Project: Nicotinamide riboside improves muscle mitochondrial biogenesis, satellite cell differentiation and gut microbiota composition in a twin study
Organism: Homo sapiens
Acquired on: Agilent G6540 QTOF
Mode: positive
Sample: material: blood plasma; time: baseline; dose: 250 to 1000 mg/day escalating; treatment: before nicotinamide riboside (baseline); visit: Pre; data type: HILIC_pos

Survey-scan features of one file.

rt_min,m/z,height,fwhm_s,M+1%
3.09,333.300,6.8e2,32,-
3.09,381.340,6.6e2,33,-
3.09,257.222,5.6e2,32,-
3.09,283.174,5.2e2,14,-
3.09,883.529,5.1e2,5,-
3.09,150.113,5.0e2,7,-
3.09,356.075,3.9e2,6,-
3.10,139.123,1.5e3,27,-
3.10,885.547,7.3e2,9,-
3.10,428.385,6.7e2,18,-
3.10,262.253,5.6e2,9,-
3.10,538.541,4.5e2,16,-
3.11,312.325,8.9e2,17,-
3.11,585.475,5.9e2,15,-
3.11,364.306,5.3e2,8,-
3.11,114.091,4.8e2,34,-
3.11,454.371,4.4e2,13,-
3.11,139.050,3.9e2,8,-
3.11,142.100,3.8e2,4,-
3.12,131.162,4.3e2,15,-
3.12,153.139,3.9e2,5,-
3.12,422.351,3.9e2,5,-
3.13,125.937,1.1e3,5,-
3.13,109.076,6.2e2,12,-
3.14,195.149,6.9e2,10,-
3.14,127.934,5.0e2,4,-
3.15,132.102,1.9e3,10,-
3.15,336.313,9.8e2,19,-
3.15,378.326,7.2e2,20,-
3.15,300.204,6.2e2,9,-
3.15,168.123,6.2e2,26,-
3.15,312.158,4.3e2,8,-
3.15,440.375,4.2e2,4,-
3.16,158.964,6.9e2,11,-
3.16,157.133,6.3e2,16,-
3.16,158.068,5.0e2,11,-
3.16,334.136,4.6e2,10,-
3.16,80.948,4.3e2,5,-
3.18,380.337,2.0e3,109,-
3.18,195.123,1.6e3,32,-
